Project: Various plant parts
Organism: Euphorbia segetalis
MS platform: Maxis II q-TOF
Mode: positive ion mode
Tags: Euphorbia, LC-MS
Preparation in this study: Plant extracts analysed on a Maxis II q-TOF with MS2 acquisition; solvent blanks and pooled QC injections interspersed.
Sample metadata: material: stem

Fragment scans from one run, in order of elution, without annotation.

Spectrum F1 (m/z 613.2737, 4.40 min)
83.051	72
283.171	41
329.175	55
393.166	54
431.207	69
432.208	37
453.188	146
471.237	123
493.219	719
494.222	236
495.229	65
553.241	1000
554.243	332
555.251	96

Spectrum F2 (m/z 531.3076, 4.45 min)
83.051	159
255.138	122
280.159	156
281.143	124
283.177	122
295.164	433
298.162	150
299.157	149
313.178	1000
329.174	121
340.183	149
435.367	202
470.313	114
531.310	185

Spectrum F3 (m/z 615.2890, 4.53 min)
297.187	69
311.163	61
329.175	51
393.164	57
453.188	80
473.254	90
495.235	818
495.305	58
496.240	221
497.239	40
555.257	1000
555.327	44
556.260	350
557.258	70

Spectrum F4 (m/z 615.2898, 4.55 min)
283.171	40
297.184	67
311.162	69
329.173	43
393.169	44
431.206	42
453.189	88
473.253	78
495.235	860
496.238	279
497.239	37
555.256	1000
556.259	333
557.264	56

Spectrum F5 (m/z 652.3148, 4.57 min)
83.051	721
124.039	396
235.145	254
251.144	184
263.141	474
265.157	577
283.167	375
293.152	1000
294.157	262
311.163	450
381.205	195
416.184	220
513.247	345
514.248	176

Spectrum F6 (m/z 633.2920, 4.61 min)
83.051	1000
105.034	435
123.079	132
159.079	121
165.091	119
237.164	128
265.158	464
283.167	436
293.152	512
311.163	639
312.167	119
329.173	334
353.174	118
513.245	138

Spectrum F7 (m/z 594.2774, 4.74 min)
83.051	212
265.158	207
267.174	175
293.152	332
295.168	174
311.162	167
313.178	171
351.156	300
393.167	379
433.199	199
493.219	1000
494.223	307
515.264	168
594.275	166

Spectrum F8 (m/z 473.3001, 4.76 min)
159.083	254
247.147	209
265.156	639
269.151	199
275.139	228
283.167	376
293.150	1000
294.157	174
297.184	217
311.162	865
312.168	171
313.180	293
329.173	550
455.357	248

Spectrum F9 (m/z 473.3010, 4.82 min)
105.034	440
253.122	318
264.155	432
265.160	706
267.171	240
282.170	560
283.120	247
283.169	279
293.149	1000
294.154	300
297.182	550
311.164	536
313.175	290
315.190	290

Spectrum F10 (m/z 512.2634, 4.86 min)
105.034	1000
106.038	73
121.102	67
177.089	39
229.121	44
257.153	59
267.176	64
285.182	168
295.168	131
313.178	257
314.183	55
435.214	335
436.219	106
512.266	41

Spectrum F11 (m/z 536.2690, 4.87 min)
157.062	68
229.125	26
259.123	25
291.169	43
301.139	96
313.181	26
317.148	31
335.161	296
336.164	44
417.199	29
435.214	1000
436.218	249
437.223	49
536.271	876

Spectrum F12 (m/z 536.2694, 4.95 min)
157.061	64
229.122	24
259.129	34
267.177	35
291.169	41
295.166	29
301.137	104
335.160	281
336.162	65
417.202	33
435.214	1000
436.215	282
437.225	31
536.270	860

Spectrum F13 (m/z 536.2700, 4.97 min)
157.064	74
259.129	45
267.174	44
291.169	42
301.139	109
302.139	29
335.160	286
336.162	66
417.203	34
435.214	1000
435.298	29
436.216	269
437.215	48
536.269	891

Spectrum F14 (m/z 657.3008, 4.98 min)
83.052	118
295.169	75
313.177	67
437.190	77
475.224	66
497.211	135
515.265	106
537.246	1000
538.250	275
597.266	974
598.273	348
599.274	67
615.278	341
616.279	85

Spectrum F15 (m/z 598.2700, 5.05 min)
83.051	145
161.095	27
267.173	66
285.185	26
295.168	66
313.180	70
395.185	40
437.192	54
497.213	67
515.263	59
537.246	1000
538.249	353
539.254	83
598.270	122

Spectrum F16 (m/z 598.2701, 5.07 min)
83.051	165
267.173	46
295.169	74
313.179	58
395.184	46
437.190	52
475.233	37
477.225	30
497.212	52
515.265	61
537.247	1000
538.249	325
539.252	70
598.271	116

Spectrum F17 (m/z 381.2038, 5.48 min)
195.122	133
235.146	329
236.149	127
237.137	119
251.145	169
252.142	130
263.141	907
264.147	201
265.155	370
293.152	1000
294.151	358
321.236	216
363.317	208
381.206	361

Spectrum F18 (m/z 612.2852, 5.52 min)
235.145	75
263.142	180
265.158	149
283.166	71
293.153	275
294.154	81
311.163	268
312.166	80
491.240	92
523.231	87
551.261	1000
552.267	299
553.269	77
612.286	620

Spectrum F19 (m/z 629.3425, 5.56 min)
102.094	205
263.140	213
275.129	335
293.150	360
295.164	504
311.169	917
337.180	242
378.177	213
453.174	209
511.267	256
551.377	244
569.280	333
627.257	1000
629.338	900

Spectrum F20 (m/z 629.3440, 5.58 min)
223.118	186
243.083	192
245.120	163
265.139	190
265.162	198
275.133	382
293.152	504
295.162	565
311.163	1000
312.176	173
378.181	222
381.206	294
551.362	316
627.252	626

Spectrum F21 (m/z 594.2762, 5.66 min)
293.152	50
294.158	39
311.163	76
312.165	56
313.168	45
333.144	151
393.166	493
394.169	99
433.198	526
434.200	153
493.219	1000
494.221	300
495.222	69
594.274	455

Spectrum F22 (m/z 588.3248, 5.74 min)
83.051	109
161.095	94
227.105	97
247.147	124
265.158	325
275.139	191
283.168	181
293.154	726
294.155	124
311.166	1000
312.167	270
393.205	112
411.216	152
511.270	155

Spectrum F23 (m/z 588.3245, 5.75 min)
83.051	115
161.096	99
227.105	95
247.147	119
265.158	318
275.140	186
283.169	180
293.154	715
294.156	121
311.166	1000
312.167	277
393.206	111
411.217	154
511.270	154

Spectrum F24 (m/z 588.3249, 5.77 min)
83.051	110
161.096	90
227.106	87
247.147	105
265.158	260
275.140	158
283.168	157
293.154	667
294.156	103
311.166	1000
312.167	223
393.205	90
411.217	119
511.269	103

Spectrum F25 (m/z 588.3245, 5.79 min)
83.051	90
161.096	76
227.105	74
247.147	92
265.158	201
275.139	134
283.169	132
293.154	504
294.156	86
311.166	1000
312.167	176
393.207	76
411.217	95
511.269	77

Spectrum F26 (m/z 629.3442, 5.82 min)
83.051	329
237.160	111
247.147	123
265.155	279
275.144	156
293.154	1000
294.155	262
311.163	486
312.167	109
353.171	571
354.171	119
393.202	292
453.227	116
629.338	116

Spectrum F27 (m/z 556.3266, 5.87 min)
107.050	125
149.097	159
225.127	133
227.104	177
239.178	118
253.120	84
267.173	702
268.178	125
277.158	136
295.168	1000
296.172	232
313.178	412
435.213	413
436.218	118

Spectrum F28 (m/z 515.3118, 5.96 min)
135.116	182
177.113	288
187.114	164
249.161	383
253.142	159
265.157	208
267.173	361
277.158	186
283.180	164
295.166	1000
313.181	265
453.257	158
499.366	335
513.344	189

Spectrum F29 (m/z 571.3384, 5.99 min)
83.052	103
133.085	137
173.094	97
225.125	126
249.159	122
267.174	303
277.160	228
285.186	150
295.167	1000
296.172	110
313.177	453
377.206	106
395.223	194
553.434	94

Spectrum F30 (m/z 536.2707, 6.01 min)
335.161	148
336.165	34
417.204	27
435.214	1000
436.216	317
437.221	55
536.270	249
